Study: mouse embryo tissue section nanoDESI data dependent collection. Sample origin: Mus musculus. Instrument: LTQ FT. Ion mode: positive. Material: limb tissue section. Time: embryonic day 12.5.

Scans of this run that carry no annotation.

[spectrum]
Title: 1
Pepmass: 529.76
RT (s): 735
Mass      INTENSITY
-------------------
313.193   281
357.349   795
358.356   432
361.045   259
369.200   240
382.416   491
413.285   359
417.249   437
439.180   331
445.436   348
454.938   278
471.259   999
492.868   386
494.577   248
496.339   353
497.478   688
510.788   391
511.571   995

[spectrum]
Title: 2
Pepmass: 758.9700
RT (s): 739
Mass      INTENSITY
-------------------
478.544   88
503.312   90
504.379   175
517.596   130
530.949   89
543.606   67
557.467   81
573.863   119
574.551   200
575.421   84
617.599   80
697.379   125
698.484   999
699.584   440
715.566   68
725.811   80
727.201   75
739.630   139

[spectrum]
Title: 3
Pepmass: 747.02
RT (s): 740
Mass      INTENSITY
-------------------
463.150   192
489.357   234
491.442   349
503.472   163
517.498   168
518.542   137
604.747   365
605.653   999
687.577   212
689.018   192
703.497   420
704.578   124
713.694   124
714.832   177
715.660   351
727.616   149
728.721   353
729.872   127

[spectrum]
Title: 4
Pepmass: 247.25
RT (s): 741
Mass      INTENSITY
-------------------
85.066    200
134.984   619
149.068   77
159.087   59
163.146   68
173.151   108
175.215   87
177.202   91
187.071   395
189.067   266
191.082   68
201.138   100
202.128   65
203.146   129
211.088   61
215.135   262
229.191   999
230.193   120

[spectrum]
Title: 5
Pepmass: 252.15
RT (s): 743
Mass      INTENSITY
-------------------
117.069   24
141.091   27
191.072   39
192.239   23
193.169   44
195.215   25
205.241   25
207.162   999
208.071   140
213.922   49
215.041   22
215.973   30
219.125   32
221.242   37
223.028   37
233.118   115
234.092   46
235.162   29

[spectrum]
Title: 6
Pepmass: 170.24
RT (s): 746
Mass      INTENSITY
-------------------
57.029    25
89.048    25
95.013    86
96.073    25
98.943    42
109.114   93
111.116   52
113.141   27
123.114   117
124.052   66
125.049   36
137.132   40
138.148   72
151.014   256
151.992   999
153.009   87
154.099   26
155.155   25

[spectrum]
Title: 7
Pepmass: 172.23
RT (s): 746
Mass      INTENSITY
-------------------
69.027    105
83.050    106
84.894    611
95.103    228
110.082   189
111.107   199
112.961   999
116.111   151
125.163   251
130.158   147
131.062   246
135.126   182
139.058   200
143.088   230
144.951   250
153.025   783
154.136   377
155.140   258

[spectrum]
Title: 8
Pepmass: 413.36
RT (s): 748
Mass      INTENSITY
-------------------
171.072   105
189.077   108
301.163   999
302.281   132

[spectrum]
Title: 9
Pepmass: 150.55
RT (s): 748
Mass      INTENSITY
-------------------
73.969    38
81.094    45
82.971    80
89.062    152
91.066    38
93.080    133
95.019    42
104.069   128
105.083   39
107.148   999
109.067   352
117.869   21
120.059   108
121.135   23
123.074   252
132.999   840
134.054   31

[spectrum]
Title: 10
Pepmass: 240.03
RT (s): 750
Mass      INTENSITY
-------------------
111.046   106
123.061   67
135.089   169
141.001   50
151.064   101
153.087   602
163.114   479
165.025   44
167.138   231
179.082   96
181.078   49
183.108   61
193.030   69
195.000   999
203.200   89
207.142   251
221.066   584
222.078   79

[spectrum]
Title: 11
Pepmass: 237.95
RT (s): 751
Mass      INTENSITY
-------------------
133.008   139
136.125   318
149.141   221
163.121   125
170.060   185
177.104   385
179.223   99
181.057   231
191.051   212
191.979   135
193.146   191
195.107   178
201.215   403
205.208   361
207.134   173
219.128   999
220.043   192
221.061   841

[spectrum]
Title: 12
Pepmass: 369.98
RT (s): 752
Mass      INTENSITY
-------------------
135.130   498
147.095   403
189.102   835
203.236   999
204.225   310
215.167   726
229.250   377
233.291   463
245.209   319
257.182   934
258.236   288
259.245   732
273.195   536
301.258   793
324.320   938
327.233   283
329.218   306
337.229   444

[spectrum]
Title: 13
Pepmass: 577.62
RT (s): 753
Mass      INTENSITY
-------------------
239.143   239
251.140   330
255.308   354
265.333   999
266.318   248
269.190   271
293.320   587
299.369   424
312.286   274
313.225   699
314.389   301
407.224   371
413.428   347
487.253   432
519.381   369
546.550   310
558.627   698
559.258   564

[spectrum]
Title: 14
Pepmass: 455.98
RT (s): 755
Mass      INTENSITY
-------------------
239.245   72
313.222   110
315.220   347
329.238   303
330.222   88
337.067   68
343.245   175
365.265   112
386.931   85
397.251   64
411.136   69
420.238   64
423.321   999
424.406   357
437.240   335
438.229   111
440.272   174
441.274   67

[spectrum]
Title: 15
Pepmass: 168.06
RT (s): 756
Mass      INTENSITY
-------------------
69.056    71
93.085    71
95.084    127
96.991    64
105.069   88
107.054   348
109.070   276
111.006   197
120.004   81
121.109   709
125.135   316
135.027   125
135.960   70
137.026   333
139.052   235
149.052   999
150.004   212
151.137   403

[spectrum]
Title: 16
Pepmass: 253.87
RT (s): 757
Mass      INTENSITY
-------------------
135.038   524
137.025   112
165.057   114
167.023   104
181.017   126
193.178   303
195.179   256
197.049   338
207.202   282
209.034   423
211.133   272
213.144   144
217.145   244
221.207   627
225.029   347
235.116   999
236.116   214
237.117   230

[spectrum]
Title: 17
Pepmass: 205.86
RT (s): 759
Mass      INTENSITY
-------------------
95.121    75
107.102   37
109.129   84
118.923   81
121.144   77
131.145   56
133.177   42
145.004   81
146.968   708
149.157   180
159.079   52
161.097   165
163.128   71
174.027   52
177.204   70
187.108   999
188.082   510
189.066   80

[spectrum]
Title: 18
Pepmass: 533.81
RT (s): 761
Mass      INTENSITY
-------------------
255.164   277
297.276   252
311.279   223
433.305   277
434.288   124
447.233   144
464.023   106
465.223   384
473.307   283
474.132   122
475.237   226
487.560   203
489.463   149
497.454   182
501.469   217
514.484   294
515.499   999
516.458   296

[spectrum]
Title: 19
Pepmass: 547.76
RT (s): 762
Mass      INTENSITY
-------------------
203.050   51
219.218   65
237.185   131
276.974   67
293.318   62
305.297   108
311.259   999
339.358   201
435.053   77
473.575   60
479.279   112
485.341   67
487.435   139
505.353   56
514.454   73
515.428   80
528.610   120
529.504   322

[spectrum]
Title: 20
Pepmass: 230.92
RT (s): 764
Mass      INTENSITY
-------------------
108.080   99
124.974   91
126.053   114
147.108   102
148.160   97
163.123   239
170.008   249
171.156   105
174.039   80
175.175   131
185.111   192
189.153   87
198.067   116
199.083   115
202.078   149
212.177   999
213.221   588
214.235   99

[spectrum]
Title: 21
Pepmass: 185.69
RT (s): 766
Mass      INTENSITY
-------------------
71.023    36
87.091    39
88.017    38
97.100    35
109.062   38
110.960   70
123.154   93
125.009   127
139.079   71
140.949   62
149.058   102
151.063   57
153.084   247
157.096   233
167.063   999
168.036   400
169.155   293
171.067   33

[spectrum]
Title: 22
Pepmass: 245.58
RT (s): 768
Mass      INTENSITY
-------------------
80.880    231
134.123   218
135.158   320
140.977   999
142.032   245
167.089   229
171.140   617
176.976   305
184.985   273
187.085   782
199.090   251
200.111   325
201.124   363
213.103   671
225.957   212
227.143   889
228.130   892
228.952   803

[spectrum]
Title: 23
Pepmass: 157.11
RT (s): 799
Mass      INTENSITY
-------------------
57.040    33
70.878    38
81.042    22
85.107    38
92.952    32
95.063    28
97.023    127
110.077   447
111.132   121
113.131   23
115.046   24
120.957   30
124.060   67
125.066   104
128.026   37
128.917   60
139.022   999
141.128   25

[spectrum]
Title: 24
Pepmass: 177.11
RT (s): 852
Mass      INTENSITY
-------------------
61.053    30
88.988    651
95.047    35
107.076   26
107.995   56
116.965   31
121.068   43
130.106   20
134.023   35
135.116   53
149.130   999
158.985   369
160.027   72
161.042   66

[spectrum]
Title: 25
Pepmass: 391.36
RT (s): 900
Mass      INTENSITY
-------------------
148.936   999
167.082   199
279.052   285

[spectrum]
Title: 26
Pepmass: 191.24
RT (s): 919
Mass      INTENSITY
-------------------
59.009    104
63.013    84
101.031   179
106.947   195
109.081   74
115.076   154
119.014   77
121.145   148
122.865   211
130.109   103
131.066   75
135.122   467
145.040   129
149.119   60
173.219   999
174.026   739
175.070   193
176.208   73

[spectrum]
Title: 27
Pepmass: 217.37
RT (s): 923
Mass      INTENSITY
-------------------
82.995    96
90.951    193
129.015   75
133.159   77
143.124   80
147.058   148
149.118   251
149.908   87
155.090   265
157.046   120
158.074   230
173.143   187
175.134   159
181.043   138
187.205   74
188.213   106
199.121   999
200.161   296

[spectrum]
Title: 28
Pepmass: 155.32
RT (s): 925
Mass      INTENSITY
-------------------
71.994    32
74.061    32
81.034    29
85.016    48
93.085    80
95.086    210
96.965    81
99.031    63
109.049   417
110.101   461
110.967   55
112.086   64
119.073   95
123.107   141
126.944   84
137.050   999
138.057   219
140.130   28

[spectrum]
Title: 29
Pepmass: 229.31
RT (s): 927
Mass      INTENSITY
-------------------
82.969    41
107.929   39
110.976   126
124.982   999
126.922   42
139.028   62
147.002   50
151.190   60
154.884   59
161.122   45
169.091   63
183.218   151
184.065   104
184.971   40
197.132   90
198.209   44
211.106   97
212.141   61

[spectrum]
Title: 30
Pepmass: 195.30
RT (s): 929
Mass      INTENSITY
-------------------
81.031    47
89.005    172
95.037    38
109.013   39
121.039   73
123.031   70
125.077   38
133.146   232
135.069   474
137.069   65
138.098   31
139.140   87
151.182   132
163.007   631
167.172   90
177.152   999
186.132   52
187.871   40

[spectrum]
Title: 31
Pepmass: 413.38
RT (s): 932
Mass      INTENSITY
-------------------
170.976   91
188.999   116
301.174   999
302.211   127

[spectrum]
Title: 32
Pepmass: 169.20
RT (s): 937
Mass      INTENSITY
-------------------
69.035    26
85.066    30
94.956    84
99.007    29
107.024   38
109.057   190
110.063   46
111.080   20
123.093   233
125.003   156
125.982   20
133.099   65
137.076   101
138.109   44
150.972   999
152.007   392
155.144   28

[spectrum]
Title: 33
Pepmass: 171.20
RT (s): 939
Mass      INTENSITY
-------------------
81.039    37
83.008    62
97.049    48
109.026   53
110.006   123
111.052   141
113.103   32
125.055   195
126.146   52
134.896   154
138.024   95
139.104   184
142.157   39
143.018   43
152.051   121
153.106   999
154.018   43
155.069   32

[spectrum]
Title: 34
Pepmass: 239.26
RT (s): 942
Mass      INTENSITY
-------------------
110.933   152
123.059   43
135.077   97
136.145   45
140.998   55
151.095   108
153.127   638
163.085   715
167.011   217
177.180   58
179.158   80
180.184   50
192.988   79
195.109   999
207.147   209
211.202   51
221.201   543
222.189   84

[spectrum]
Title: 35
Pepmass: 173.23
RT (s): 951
Mass      INTENSITY
-------------------
57.067    70
82.974    120
84.977    269
91.035    62
95.035    230
100.966   61
113.108   999
116.091   91
127.151   88
129.067   127
131.072   189
137.039   74
141.109   172
143.067   199
145.129   243
155.175   752
155.972   105
158.957   72

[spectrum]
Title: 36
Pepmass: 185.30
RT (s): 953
Mass      INTENSITY
-------------------
67.063    21
71.031    23
86.117    126
97.131    78
109.119   51
110.976   96
121.078   38
125.093   159
126.108   23
139.156   89
143.138   29
149.128   132
153.024   280
157.106   156
158.143   23
167.061   999
168.105   203
169.021   25

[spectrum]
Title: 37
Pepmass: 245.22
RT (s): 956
Mass      INTENSITY
-------------------
80.957    143
83.050    94
85.017    215
134.124   112
140.930   291
167.020   81
171.015   91
176.071   123
177.127   214
187.143   242
200.016   125
201.138   205
208.185   100
209.037   173
212.170   244
217.277   154
226.172   921
227.117   999

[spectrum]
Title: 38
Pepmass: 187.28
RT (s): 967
Mass      INTENSITY
-------------------
98.946    38
110.871   96
113.061   31
115.971   31
123.945   40
124.997   45
127.102   108
131.102   63
141.128   48
141.923   79
143.027   66
145.113   101
152.171   27
155.014   999
159.154   63
169.058   265
170.078   162
173.135   48

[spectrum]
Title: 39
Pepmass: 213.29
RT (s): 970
Mass      INTENSITY
-------------------
83.063    60
121.124   41
127.040   89
130.168   47
143.124   43
153.162   443
155.156   48
158.039   215
162.932   50
166.986   98
169.084   197
177.173   260
181.061   654
182.165   78
183.188   146
193.963   59
195.069   999
195.965   171

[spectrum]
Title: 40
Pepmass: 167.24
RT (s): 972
Mass      INTENSITY
-------------------
61.094    27
68.962    37
74.989    50
94.964    73
98.991    33
105.030   29
108.074   25
109.141   110
111.003   40
119.997   999
121.077   288
123.037   126
125.144   145
135.039   46
148.078   63
149.083   762
150.152   143
151.045   27

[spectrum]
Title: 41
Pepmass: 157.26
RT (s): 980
Mass      INTENSITY
-------------------
55.000    38
74.091    73
81.040    45
82.945    45
85.047    73
94.995    30
97.038    101
101.005   32
102.127   199
110.072   490
111.129   111
115.117   51
121.065   77
123.847   24
125.083   52
126.017   35
129.160   53
139.004   999

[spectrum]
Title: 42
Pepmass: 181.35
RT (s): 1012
Mass      INTENSITY
-------------------
100.046   65
105.013   42
107.130   50
111.112   52
121.108   72
122.996   999
124.059   52
125.061   41
135.105   126
136.049   112
137.010   122
138.056   40
139.114   54
144.963   39
148.999   118
153.144   37
163.165   527
165.131   500

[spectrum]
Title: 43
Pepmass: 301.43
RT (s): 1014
Mass      INTENSITY
-------------------
111.081   508
166.074   332
181.085   246
203.063   378
233.054   715
240.242   999
241.145   609
243.130   372
245.172   912
254.203   217
255.149   944
267.108   249
269.203   563
270.088   387
272.210   415
273.053   292
282.314   711
283.171   963

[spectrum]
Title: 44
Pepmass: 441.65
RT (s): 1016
Mass      INTENSITY
-------------------
167.004   36
171.024   104
189.060   76
299.140   154
307.165   39
315.155   883
316.283   176
329.092   47
367.701   43
399.260   999
408.413   164
409.389   125
413.331   222
415.291   40
422.954   105
423.834   49
424.654   60
427.020   50

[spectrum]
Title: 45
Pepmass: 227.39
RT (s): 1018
Mass      INTENSITY
-------------------
90.897    20
124.979   72
139.008   36
139.856   24
141.015   323
150.986   21
159.010   399
169.157   54
181.118   56
182.915   999
184.003   32
195.230   82
209.089   149
210.150   53
211.266   22

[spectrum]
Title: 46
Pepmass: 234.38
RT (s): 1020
Mass      INTENSITY
-------------------
98.920    43
105.059   60
117.130   85
122.046   33
145.048   82
163.006   179
166.930   31
173.176   999
174.134   42
175.055   65
177.030   52
179.163   295
190.009   152
191.160   40
201.999   46
203.127   126
216.144   156
217.171   381

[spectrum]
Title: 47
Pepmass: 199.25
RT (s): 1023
Mass      INTENSITY
-------------------
81.020    74
97.012    51
99.033    93
111.075   998
113.059   50
116.134   60
125.121   50
130.998   482
138.893   65
149.050   58
153.017   232
155.048   213
156.020   80
157.115   72
167.122   602
171.163   74
180.062   72
181.130   999

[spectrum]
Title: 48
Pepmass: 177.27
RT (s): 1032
Mass      INTENSITY
-------------------
61.021    26
62.939    21
89.036    286
95.060    27
101.097   28
104.964   29
106.910   23
117.150   22
121.126   76
131.125   43
133.065   23
135.142   45
148.998   999
158.108   43
159.132   261
160.157   60
161.109   38

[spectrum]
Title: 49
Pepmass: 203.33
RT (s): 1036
Mass      INTENSITY
-------------------
84.968    38
112.027   32
118.983   23
129.113   327
135.035   999
136.142   33
142.106   25
143.070   34
147.162   59
157.004   66
159.065   435
160.105   28
161.119   68
171.016   45
175.086   404
176.065   48
185.058   172
186.125   47

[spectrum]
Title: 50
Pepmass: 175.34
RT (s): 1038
Mass      INTENSITY
-------------------
60.057    440
86.991    81
107.901   123
112.084   138
115.113   80
116.010   489
119.007   161
129.020   381
130.130   408
131.000   741
132.053   66
133.158   288
140.148   65
142.878   203
147.069   755
157.111   999
158.179   899
159.097   194

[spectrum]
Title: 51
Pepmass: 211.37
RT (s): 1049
Mass      INTENSITY
-------------------
105.068   110
109.066   58
114.083   235
123.066   156
125.086   91
127.110   62
135.164   59
139.117   79
149.072   345
151.014   110
153.052   100
165.118   167
167.199   242
175.220   162
179.074   294
183.081   84
193.148   999
194.144   317

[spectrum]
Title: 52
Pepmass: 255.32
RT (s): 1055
Mass      INTENSITY
-------------------
111.067   74
125.047   190
135.055   44
138.990   168
164.982   65
169.109   55
181.090   52
183.126   211
187.079   999
188.019   64
195.170   49
209.208   77
211.118   99
219.219   108
223.116   185
227.013   56
237.133   370
238.159   72

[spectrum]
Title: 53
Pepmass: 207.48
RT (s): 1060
Mass      INTENSITY
-------------------
72.983    261
80.903    89
111.087   181
123.077   83
131.109   859
133.103   108
137.061   82
147.078   210
147.963   89
149.053   99
151.170   207
163.201   346
164.051   108
174.990   351
175.993   125
189.157   999
190.104   252
191.135   176

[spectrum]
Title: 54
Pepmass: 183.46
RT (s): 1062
Mass      INTENSITY
-------------------
60.061    83
68.957    34
80.985    28
86.097    823
94.961    110
105.072   150
121.045   43
123.160   155
125.035   358
127.108   54
139.048   107
141.062   34
151.025   116
152.062   32
155.043   73
165.098   999
166.135   232
167.975   33

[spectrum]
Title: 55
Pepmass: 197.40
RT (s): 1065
Mass      INTENSITY
-------------------
83.081    95
109.111   108
111.082   165
113.039   77
123.129   226
125.036   221
136.902   211
138.069   131
139.088   210
153.084   212
155.061   96
161.080   217
165.128   636
166.074   92
170.115   92
179.030   999
180.135   194
181.104   109

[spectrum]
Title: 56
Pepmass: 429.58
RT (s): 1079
Mass      INTENSITY
-------------------
149.959   210
150.983   373
165.072   435
245.135   276
287.289   206
300.068   240
317.262   392
341.232   509
342.027   237
367.364   276
371.091   267
382.955   244
384.213   251
387.358   261
393.283   306
397.235   999
410.453   597
411.385   860

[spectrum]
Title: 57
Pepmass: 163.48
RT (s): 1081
Mass      INTENSITY
-------------------
62.976    22
89.043    235
101.055   82
103.028   46
104.014   27
105.102   117
107.061   999
117.071   91
119.921   345
120.906   480
131.129   27
135.011   50
144.990   433
146.155   70

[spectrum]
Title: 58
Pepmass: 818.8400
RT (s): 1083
Mass      INTENSITY
-------------------
413.308   218
427.199   181
519.544   122
535.641   322
547.368   999
548.338   147
561.443   662
563.504   231
575.345   375
577.598   136
630.772   154
771.893   156
785.747   233
787.643   231
799.386   214
800.221   230
801.031   234
801.779   232

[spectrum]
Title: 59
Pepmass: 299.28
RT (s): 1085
Mass      INTENSITY
-------------------
134.989   324
156.988   57
157.940   65
169.861   102
179.127   136
181.096   86
211.117   381
212.181   131
213.123   91
214.242   59
225.110   219
229.101   73
230.132   67
254.144   57
255.996   67
267.125   69
271.069   999
281.260   194

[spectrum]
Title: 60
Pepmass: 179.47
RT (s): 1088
Mass      INTENSITY
-------------------
70.059    48
84.940    71
105.073   289
105.932   44
108.931   200
118.961   97
121.112   133
132.822   307
134.918   147
135.940   52
145.170   44
146.973   77
147.914   67
149.048   85
151.112   114
161.126   999
162.195   287
163.198   67
